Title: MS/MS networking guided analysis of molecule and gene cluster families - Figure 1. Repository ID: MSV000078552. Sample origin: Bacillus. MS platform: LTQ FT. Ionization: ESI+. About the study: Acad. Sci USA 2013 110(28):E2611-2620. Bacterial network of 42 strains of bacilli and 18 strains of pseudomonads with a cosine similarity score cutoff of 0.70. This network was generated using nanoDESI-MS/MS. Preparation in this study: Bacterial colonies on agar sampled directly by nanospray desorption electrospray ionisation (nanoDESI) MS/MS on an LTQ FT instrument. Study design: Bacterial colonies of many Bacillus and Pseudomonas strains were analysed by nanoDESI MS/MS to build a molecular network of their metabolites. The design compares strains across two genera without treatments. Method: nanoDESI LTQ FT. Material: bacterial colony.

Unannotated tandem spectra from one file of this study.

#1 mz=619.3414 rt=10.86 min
396.2208 176
438.3239 209
489.3163 118
498.1687 117
503.3318 147
517.3466 991
518.4690 180
527.4016 332
574.3701 115
575.3041 165
582.4473 163
600.3019 999
601.3007 730
602.2737 201

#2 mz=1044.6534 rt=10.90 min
391.3674 186
463.3875 495
594.4459 283
693.5522 163
707.4571 774
708.5122 293
728.5819 227
800.5225 999
801.5514 402
814.5510 202
931.6685 440
932.6637 225
972.6699 228
1026.6520 272

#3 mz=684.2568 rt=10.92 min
434.2278 619
441.2236 296
515.3408 239
523.3649 226
524.3209 238
527.4169 284
554.4896 300
558.2841 235
641.3252 281
642.3749 299
643.5065 229
667.4376 926
668.4857 999
669.4381 675

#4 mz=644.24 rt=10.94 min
497.2119 167
512.3651 143
516.3494 164
524.4357 185
526.5400 145
527.3362 135
528.2751 287
530.3837 153
582.5088 158
599.2532 235
600.3742 247
625.3451 837
626.3672 999
627.3920 431

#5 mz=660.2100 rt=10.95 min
329.2629 314
343.3607 308
494.2880 234
498.4441 136
506.2516 212
513.2487 124
539.0997 158
544.3353 243
546.4019 125
615.2865 302
641.3204 999
642.3009 575
643.3610 300
650.0929 150

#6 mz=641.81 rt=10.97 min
365.3212 150
467.2484 999
468.2307 193
491.2567 308
525.5588 180
526.2993 297
527.3479 262
528.4037 184
578.4067 236
596.3654 423
597.3891 252
622.2800 902
623.3295 899
624.3041 413

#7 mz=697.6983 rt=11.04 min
476.4131 466
527.1589 999
528.2388 378
535.2671 156
549.2441 155
568.3152 153
578.2717 174
636.2687 210
652.4949 296
653.4439 209
654.4274 164
678.3979 344
679.3051 515
680.4033 568

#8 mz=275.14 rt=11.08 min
140.1525 150
156.0199 703
157.0579 844
158.0629 999
175.1707 252
215.1862 119
228.2198 75
229.0896 80
238.1353 95
256.1508 440
257.1991 507
258.1249 282
259.2078 183
265.0076 98

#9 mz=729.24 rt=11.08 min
223.9841 224
527.2438 527
543.1863 249
600.3653 180
608.1133 240
613.3678 139
614.3000 174
615.2828 137
668.2416 181
684.2798 271
685.2843 156
710.3400 999
711.3672 894
712.3024 433

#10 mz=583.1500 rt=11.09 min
347.1577 148
420.3356 349
421.2581 582
453.3300 165
454.3744 253
467.3671 178
468.3144 134
469.4112 240
509.1616 366
538.3394 344
539.3471 175
564.2621 999
565.3169 868
566.2771 205

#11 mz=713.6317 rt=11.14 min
391.3216 138
527.2260 316
535.2598 182
584.5085 155
585.4490 144
594.1962 151
598.4316 139
600.3864 139
651.2869 138
669.4023 336
670.3533 173
695.3261 999
696.2653 622
697.3276 347

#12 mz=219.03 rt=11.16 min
74.0502 28
129.0946 152
154.0787 31
158.1871 41
159.1440 61
172.1573 66
173.1763 103
174.1217 130
175.2244 178
176.0776 28
182.1327 59
200.1459 999
201.1723 457
202.1426 47

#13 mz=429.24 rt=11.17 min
140.1363 228
203.2456 139
244.2686 152
249.1772 406
300.3208 162
311.3291 186
339.2498 201
340.2964 148
369.3474 179
382.9179 218
384.2203 204
410.2426 999
411.2641 937
412.2388 556

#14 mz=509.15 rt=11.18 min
166.1812 419
329.2005 151
346.4182 112
347.2799 999
348.2880 127
363.2779 71
381.2279 101
392.2351 99
395.3606 99
465.4388 81
466.3561 72
490.2701 247
491.3165 500
492.3906 160

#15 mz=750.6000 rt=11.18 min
534.4753 148
621.5392 270
634.3425 231
635.5443 234
687.5197 167
689.5405 240
705.2996 242
706.4308 187
714.3733 170
728.2726 163
731.3478 999
732.4020 728
733.4113 350
740.6786 181

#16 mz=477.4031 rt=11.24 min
305.1767 793
347.1491 163
359.2770 240
360.2977 162
363.2064 156
364.2486 207
365.2544 237
387.1981 999
405.2448 185
433.2433 156
434.3415 320
458.2607 813
459.2392 788
460.2504 500

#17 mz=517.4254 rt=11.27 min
264.3101 292
345.3519 426
354.2349 424
388.3156 193
403.4204 331
426.3378 265
427.3571 191
435.1867 246
436.0532 254
472.3101 201
498.3352 999
499.3255 576
500.3603 299
507.3243 188

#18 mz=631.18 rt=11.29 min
289.2209 270
468.2630 166
469.3396 176
494.1739 382
498.1724 173
510.2740 202
513.3415 312
515.3198 195
517.3790 176
586.2563 338
595.3688 167
612.3391 865
613.3938 999
614.3736 284

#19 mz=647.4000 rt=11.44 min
484.2790 129
517.2748 152
518.3928 151
526.2045 165
527.2390 291
531.3560 130
533.3824 184
584.2602 133
602.3193 273
610.2279 146
611.4597 107
628.4104 999
629.3674 702
630.4214 180

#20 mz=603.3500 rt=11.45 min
380.2993 353
422.4836 203
440.3362 287
473.2623 214
474.2559 247
487.2855 168
511.2943 255
527.2551 158
528.4282 225
558.3761 299
584.2712 999
585.3254 936
586.3267 261
593.4995 196

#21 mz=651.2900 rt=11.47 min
488.3017 191
489.2574 121
521.3877 136
522.4003 148
535.2975 165
537.4005 273
551.4808 129
560.2926 143
606.4760 245
608.3979 123
614.2217 133
632.2880 999
633.3628 598
634.3750 208

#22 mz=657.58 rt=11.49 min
483.0771 196
494.3282 176
528.3500 179
537.3124 136
541.4099 164
542.4177 310
543.3153 173
594.2974 145
597.3395 150
612.3872 336
638.3447 999
639.3301 783
640.3167 342
647.5142 146

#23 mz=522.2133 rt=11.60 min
272.1978 407
353.2494 433
361.3196 189
394.3482 242
410.4105 326
424.1775 214
434.2455 375
443.2813 259
479.0658 429
480.4561 293
505.2731 999
506.2890 762
507.3150 263
514.1028 344

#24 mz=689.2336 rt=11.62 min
347.1406 239
348.2303 213
365.1992 204
366.2980 188
509.2650 297
510.2884 685
511.2363 183
527.2593 378
528.2766 999
529.2538 208
630.3016 721
631.2848 201
672.3154 334
673.3295 161

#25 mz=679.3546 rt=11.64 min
507.4639 234
516.4585 193
527.2637 357
549.2026 331
550.4402 210
565.3366 272
590.1975 190
596.8207 200
634.5132 245
635.5809 276
660.3165 999
661.3862 737
662.3478 500
669.2905 188

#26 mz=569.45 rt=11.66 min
226.0810 999
227.1698 142
365.0330 100
407.2612 134
422.2875 137
440.2001 124
451.3030 151
453.4147 113
509.0158 246
524.3783 108
550.2966 603
551.3107 610
552.3788 243
560.0938 117

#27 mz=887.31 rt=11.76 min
543.0580 635
544.1969 999
545.1476 266
689.4240 134
767.2579 168
772.5144 105
787.4310 381
843.4491 149
850.2065 107
867.6382 207
868.5475 593
869.5413 699
870.4860 436
871.5596 128

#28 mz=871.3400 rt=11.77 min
366.1411 69
527.2819 714
528.2161 999
529.2542 81
708.3593 105
754.5475 63
755.5602 86
810.3127 79
826.3608 147
827.4496 117
851.5931 184
852.4580 343
853.4011 456
854.3993 162

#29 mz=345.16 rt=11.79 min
228.1494 106
245.1644 93
255.1871 100
256.1309 108
263.3327 109
264.2859 252
273.2612 106
284.2224 232
298.2672 157
300.1804 220
301.2930 99
326.2305 830
327.2807 999
328.3264 175

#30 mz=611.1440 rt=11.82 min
448.2466 150
449.3165 226
463.2587 164
464.3566 144
482.2771 267
495.2852 285
496.3054 198
497.4185 186
565.4854 140
566.2799 438
567.2492 258
592.3061 999
593.2819 705
594.3010 352

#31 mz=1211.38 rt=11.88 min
705.3486 827
706.2148 999
1048.2137 208
1096.6663 152
1145.5012 224
1148.5896 160
1156.4580 184
1165.4696 177
1166.5348 234
1175.5114 194
1191.3828 195
1192.4915 504
1193.6060 501
1194.8284 168

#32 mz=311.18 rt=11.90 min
181.1770 150
197.2378 121
210.2004 325
213.1949 178
221.0951 168
248.1930 273
251.1748 137
264.2293 148
265.1830 156
266.2299 139
274.2712 116
292.1868 994
293.2974 999
294.1928 271

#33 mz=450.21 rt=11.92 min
180.2074 848
223.0494 133
271.1851 999
288.2710 143
317.9664 157
330.3064 199
332.3025 120
350.1865 170
381.1399 136
403.1703 206
414.2974 201
431.3097 515
432.3603 816
433.3998 441

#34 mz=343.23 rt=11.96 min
140.1291 244
162.0872 306
180.0967 389
197.2369 123
229.2501 199
253.2776 256
284.2237 161
297.2791 141
298.1653 129
306.3100 135
307.3084 112
324.1530 999
325.1953 721
326.1792 419

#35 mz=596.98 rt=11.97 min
310.3087 270
368.3484 183
434.3343 271
435.2718 152
468.2893 398
481.5346 132
482.4469 142
483.3877 215
552.3051 285
553.3900 127
578.3250 999
579.3610 671
580.3278 161
587.1866 163

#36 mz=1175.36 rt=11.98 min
509.2559 167
671.2472 354
689.2854 215
833.3273 407
851.3320 587
852.3920 105
953.2860 114
995.2943 497
996.4548 82
1013.3525 939
1014.4219 175
1055.3221 143
1115.3743 999
1116.4922 253

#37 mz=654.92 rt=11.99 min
509.1997 999
510.2158 785
522.1678 209
524.3478 165
525.3873 255
539.2919 187
582.2753 218
595.3613 188
596.3641 587
609.3524 258
635.3901 814
636.3081 975
637.3204 593
638.2916 192

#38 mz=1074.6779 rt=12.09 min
479.3226 114
480.3506 83
723.4989 334
724.5173 490
725.5496 96
759.5933 89
830.5038 302
831.4791 999
832.5319 199
961.9033 80
962.6353 271
1003.7266 145
1047.6583 164
1057.6962 175

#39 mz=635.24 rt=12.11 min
472.4027 213
505.2989 146
515.1898 198
519.3878 192
533.3262 612
590.4496 276
591.2926 171
592.2784 172
598.2009 190
616.2649 999
617.3500 670
618.2900 413
619.1577 147
625.4348 151

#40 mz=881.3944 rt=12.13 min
527.3284 156
601.5344 103
619.3688 691
658.2974 607
700.2455 565
760.3187 207
789.3700 999
790.3690 194
837.3567 164
845.3969 108
861.6587 151
862.5881 606
863.4369 860
864.4768 397

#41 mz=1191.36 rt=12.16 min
705.2328 78
849.3403 102
850.3254 47
867.4249 202
868.3192 54
1011.4170 104
1012.4264 138
1029.2859 689
1030.3063 255
1071.3424 67
1131.3672 999
1132.3112 345
1172.4175 97
1173.3861 104

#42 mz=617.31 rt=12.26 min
275.1963 151
454.3056 260
497.2173 218
501.3717 156
502.3138 172
517.4178 360
572.4897 198
573.5129 233
574.4288 305
581.3998 156
598.2390 537
599.3188 999
600.3140 636
608.1718 184

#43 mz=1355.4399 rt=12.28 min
1029.3159 357
1030.3046 174
1131.3750 83
1173.4066 211
1174.4274 82
1191.3257 639
1192.4025 377
1193.4329 80
1233.6189 98
1293.3467 999
1294.3588 566
1295.4303 256
1335.3481 76
1336.4446 72

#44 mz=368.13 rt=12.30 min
203.1494 364
204.1560 128
205.1020 621
277.1301 76
305.1803 259
306.1328 95
307.1531 999
308.2222 103
324.2844 67
325.2166 110
337.2110 79
349.2679 899
350.2064 321
351.1983 116

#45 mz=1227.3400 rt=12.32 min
560.1736 325
867.6139 383
995.6904 261
1070.5491 277
1078.4602 311
1127.5961 306
1147.4822 406
1183.5859 300
1201.1221 477
1207.7283 642
1208.6318 999
1209.5117 857
1210.4407 684
1211.0715 484

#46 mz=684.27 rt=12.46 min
456.3022 179
505.3874 189
527.2755 887
528.3951 187
538.0783 172
543.3193 183
567.4487 214
568.2971 249
639.5376 169
648.4176 268
665.2975 999
666.2338 971
667.3974 550
668.4794 185

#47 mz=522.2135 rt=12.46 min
359.1445 342
366.3589 218
380.4423 251
393.3708 245
394.3636 197
408.3143 446
422.4150 248
424.3381 211
464.4880 237
477.3355 276
503.2983 999
504.3139 824
505.4292 239
512.6199 218

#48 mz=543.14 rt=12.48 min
301.2570 179
346.0323 171
363.3181 221
377.2026 236
381.2505 347
412.4272 230
425.2916 250
430.3624 182
447.4494 187
484.8714 280
498.1619 219
524.3155 576
525.3007 999
526.3600 616

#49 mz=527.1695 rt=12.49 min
185.1406 32
203.0949 33
305.2455 62
347.1910 898
348.2492 140
365.1652 999
366.1725 127
407.2819 42
467.1558 568
468.2646 97
509.1999 236
510.3446 71

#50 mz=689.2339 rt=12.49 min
347.1747 352
348.2511 41
365.2236 265
467.1877 68
509.2329 794
510.3942 170
527.2048 999
528.2336 185
569.3700 50
629.2637 575
630.3100 131
670.4116 57
671.2974 150
672.3740 59

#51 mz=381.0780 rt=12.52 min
140.1698 68
202.2477 61
253.2456 106
264.2314 70
268.1202 86
293.2107 76
321.3334 73
323.7545 61
337.3513 87
345.2588 91
362.2402 277
363.1863 999
364.3087 115
372.0757 130

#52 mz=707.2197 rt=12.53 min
525.3004 221
543.2543 611
557.5580 221
575.3654 262
588.3950 188
589.4165 257
590.3680 250
645.0630 553
659.4451 202
660.3715 336
685.3530 997
686.3805 999
687.3533 722
688.2578 378

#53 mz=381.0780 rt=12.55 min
118.1137 29
180.1685 40
202.1839 410
203.1984 999
204.2242 26
239.2027 39
250.2194 31
251.2279 33
269.2252 22
293.1674 23
338.2256 26
364.2739 85
365.2584 95
366.2820 53

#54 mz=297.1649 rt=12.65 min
164.1407 159
206.1475 143
207.1863 177
225.1583 999
226.2087 186
236.1501 192
237.0778 533
251.2632 144
252.1774 122
260.1370 117
261.1586 198
278.1765 842
279.2822 834
280.2276 147

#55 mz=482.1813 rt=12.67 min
140.0675 999
319.2456 162
350.2391 93
354.3299 91
364.3610 140
365.2711 141
368.3120 94
369.2440 91
382.3601 91
438.1189 93
463.2938 547
464.2603 438
465.3202 274
472.0562 83

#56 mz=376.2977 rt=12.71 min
213.2556 195
214.2313 119
246.2890 141
256.2072 120
258.3027 533
260.2119 160
285.1965 999
286.2659 171
331.1596 227
339.3041 133
340.3700 132
357.1938 776
358.2536 624
359.2158 179

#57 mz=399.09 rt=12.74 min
236.2346 168
250.1134 546
267.2099 112
283.2048 110
286.2213 192
298.1801 245
309.2261 118
327.2512 140
336.3845 126
354.2555 114
355.3066 111
380.2508 999
381.2303 656
382.2585 161

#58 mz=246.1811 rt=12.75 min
112.1228 104
140.1290 22
146.1644 360
147.1940 47
157.0999 29
171.1152 24
172.1933 81
199.1042 35
227.1437 38
228.1468 200
229.1874 999
230.1464 79

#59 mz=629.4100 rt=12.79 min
467.3050 309
481.2458 216
482.3071 173
500.3463 204
509.2739 215
513.3728 300
584.3864 220
585.3524 291
593.5129 176
610.3409 999
611.3434 957
612.2891 549
619.3079 217
620.6682 216

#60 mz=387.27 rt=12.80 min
140.1873 260
192.1878 129
255.2040 106
256.2988 135
270.1936 731
271.1567 484
297.2182 254
298.1861 138
326.2798 136
342.4185 104
352.2844 140
368.2229 755
369.2433 508
370.3277 999

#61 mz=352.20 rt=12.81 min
237.0688 437
238.1620 620
239.2443 139
241.2942 223
252.2352 162
262.2804 207
263.2314 159
291.1732 130
292.0927 246
307.3483 260
315.3301 288
333.1805 999
334.1792 798
335.3275 212

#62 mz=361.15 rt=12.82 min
118.1474 511
147.1554 219
180.2323 170
243.1946 162
244.2295 450
245.1870 312
247.2639 164
271.3040 411
272.2825 413
281.0720 157
325.1980 617
342.2790 999
343.1952 810
344.3485 789

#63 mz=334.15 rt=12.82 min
129.1710 175
202.1531 231
214.0797 156
215.2524 134
243.1399 855
244.1911 241
272.2524 169
273.0932 121
287.2508 142
289.1713 171
298.3575 158
315.2244 999
316.2150 870
317.2788 379

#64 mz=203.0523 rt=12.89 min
83.0237 100
113.0922 90
116.0641 310
118.0762 159
133.1758 65
142.1491 999
143.1765 245
157.1869 131
158.1788 532
172.1897 83
184.1502 134
185.1170 747
186.0940 81
191.9426 68

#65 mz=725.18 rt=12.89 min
382.2553 129
527.3015 150
562.4872 176
578.4214 100
596.3320 178
597.3273 105
604.2670 141
609.4235 133
680.3475 305
681.3938 143
706.2986 999
707.3573 607
708.4205 200
715.1461 116

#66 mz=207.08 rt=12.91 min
84.0311 122
135.1070 298
147.0947 322
148.1377 68
158.0830 140
160.1809 124
161.1527 85
162.0708 299
163.0502 95
177.9846 140
179.1743 71
188.1474 999
189.2204 296
190.1065 93

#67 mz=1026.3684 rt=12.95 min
705.1764 161
799.3824 89
849.2421 166
866.4442 53
867.4015 583
909.6161 70
926.5529 55
969.2526 999
984.5459 86
992.5110 72
997.4797 53
1009.4436 339
1010.3981 285
1011.3802 180

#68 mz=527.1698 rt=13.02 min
347.2179 546
348.1916 905
349.1839 264
365.2631 640
366.2085 999
367.2900 272
408.2280 58
431.3727 72
467.4612 169
468.2711 754
469.2305 179
510.2405 482
511.2675 221
512.2823 65

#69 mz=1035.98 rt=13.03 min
531.2830 153
710.6177 163
711.5454 353
790.5127 280
791.4242 161
804.5232 319
874.4058 159
919.5613 163
921.6066 273
991.5475 184
992.4060 192
1016.6105 691
1017.4618 999
1018.3594 579

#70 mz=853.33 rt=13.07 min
509.2310 320
510.2949 450
527.3035 309
528.2971 328
671.4875 227
672.2659 653
673.3036 140
689.2643 269
690.2496 959
691.2866 264
732.1865 109
792.3154 999
793.2604 208
834.3691 172

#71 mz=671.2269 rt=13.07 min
328.2684 153
329.1275 434
347.2861 378
365.2068 212
509.2083 999
510.1682 205
542.3331 116
553.3354 150
554.2720 137
557.3339 102
610.5195 116
652.3223 453
653.3477 615
654.3339 302

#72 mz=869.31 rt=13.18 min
527.3519 186
686.4778 145
705.2255 218
706.2409 251
707.3386 149
807.3854 160
808.2917 238
809.2640 159
824.5028 151
825.3474 161
849.4292 668
850.4016 930
851.4353 999
852.4202 218

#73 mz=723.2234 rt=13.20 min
381.0898 999
594.5248 97
595.4708 108
606.3858 101
609.5398 93
662.3317 85
678.3267 72
679.2944 100
680.4110 87
688.3169 84
704.3889 289
705.3776 534
706.3973 352
707.5013 87

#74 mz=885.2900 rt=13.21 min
543.1876 999
621.4015 67
660.3832 67
702.4318 68
768.4064 60
791.3527 125
792.3751 69
839.4215 60
841.2899 93
849.3871 62
865.4542 227
866.3885 369
867.3751 450
868.4036 164

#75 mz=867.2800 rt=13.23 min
603.4055 470
604.4097 298
642.3984 734
643.3784 305
684.3638 508
686.4068 302
705.2909 854
773.3978 665
774.3955 368
807.2472 939
808.3583 339
847.4613 745
848.4980 887
849.3688 999

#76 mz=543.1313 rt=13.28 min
365.3161 192
382.2610 267
425.2006 291
447.3243 219
484.3272 305
485.2175 215
500.1982 225
501.3438 289
502.2982 228
525.6358 192
526.3628 761
527.3447 999
528.3513 621
536.0543 296

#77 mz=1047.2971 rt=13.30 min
543.2461 260
708.5197 372
709.4883 246
723.4479 565
801.5609 611
802.5156 999
803.4381 311
816.5240 226
932.8105 190
933.7228 422
947.7896 207
974.6672 252
1028.7131 371
1029.4403 202

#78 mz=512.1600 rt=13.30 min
305.1758 423
331.2842 281
347.1885 277
348.1926 284
349.3022 764
364.3116 238
392.3482 311
398.1651 399
451.3736 246
467.6880 232
493.2418 999
494.2821 802
495.2644 291
510.5572 581

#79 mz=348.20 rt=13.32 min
185.1319 999
203.1877 75
227.2122 120
257.2895 236
259.3088 85
287.3204 131
302.2207 69
303.2271 169
304.1437 82
311.1835 94
317.1707 93
329.1786 737
330.1844 380
331.2667 72

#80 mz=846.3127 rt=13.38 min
325.2296 144
683.4433 91
716.4114 135
717.4481 83
726.3989 117
745.4017 125
785.3475 94
786.2118 91
802.4037 124
803.4861 133
827.4227 999
828.6292 450
829.5256 272
835.9835 88

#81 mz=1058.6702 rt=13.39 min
391.3838 172
463.3934 389
594.4561 286
707.5372 945
708.5858 229
742.6096 241
814.4808 999
815.5223 356
945.6285 484
946.6342 225
986.7426 246
987.8406 118
1030.6919 111
1040.6821 220

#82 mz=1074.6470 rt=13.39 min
479.2896 214
610.5631 123
723.4056 718
724.5772 192
758.5463 161
829.8896 108
830.5723 999
831.5261 383
961.5525 427
962.6057 142
1002.6842 206
1003.6838 116
1046.6930 117
1056.5731 223

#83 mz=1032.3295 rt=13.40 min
463.3429 121
464.3870 68
527.2438 999
594.4620 78
707.4330 237
708.5511 184
709.5156 85
786.5431 277
787.5751 153
788.6223 84
917.5101 127
918.6091 116
1013.5453 125
1014.5781 101

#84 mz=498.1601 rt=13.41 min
317.0674 180
335.2011 375
347.4046 162
351.3101 276
369.2512 239
382.1864 194
384.3498 359
398.3593 222
426.4692 177
436.9953 364
453.4949 236
479.2573 999
480.2975 666
481.3582 320

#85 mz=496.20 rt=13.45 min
333.4092 299
366.4090 266
367.4019 302
382.3336 413
398.4014 354
424.4995 330
437.3705 315
451.2920 335
452.3231 262
465.4352 277
477.3113 999
478.2949 815
479.3113 722
480.5046 242

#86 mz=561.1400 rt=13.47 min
400.3879 203
402.3027 304
436.4871 350
442.9002 292
449.4286 268
500.4331 210
501.5876 272
502.4382 198
519.3298 319
520.3561 334
528.3349 245
544.2576 844
545.3904 999
546.2969 886

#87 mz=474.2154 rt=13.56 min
245.2347 140
311.2479 174
312.1960 165
347.2212 221
357.3419 161
410.4851 149
429.3269 206
430.2865 138
437.2848 151
438.2004 154
439.3279 151
455.2657 850
456.3136 999
457.2816 401

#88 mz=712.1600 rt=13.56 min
429.2245 237
527.3569 571
543.2524 176
583.5927 172
591.3837 287
592.2332 335
595.2892 192
597.3593 188
667.3715 344
668.3020 175
692.3472 461
693.3690 999
694.3202 565
695.2868 403

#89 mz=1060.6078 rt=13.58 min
710.5535 194
723.5096 289
724.5430 544
725.4987 279
816.6759 554
817.5219 999
818.5154 561
831.5254 215
948.6635 438
949.6367 234
989.7268 234
1033.5781 250
1043.6154 389
1044.6406 210

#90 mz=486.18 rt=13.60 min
180.1867 999
244.1791 174
305.2914 145
306.3103 240
365.2241 989
366.2648 246
368.3849 174
369.3242 214
425.3529 235
441.1876 197
442.4169 217
467.3765 835
468.3104 975
469.3235 470

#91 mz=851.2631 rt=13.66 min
347.3271 156
509.1730 680
510.2429 113
527.2447 514
528.2003 78
629.1908 90
671.2357 717
672.3320 229
689.2625 999
690.3672 185
731.3032 170
791.3207 707
792.4045 255
833.5137 224
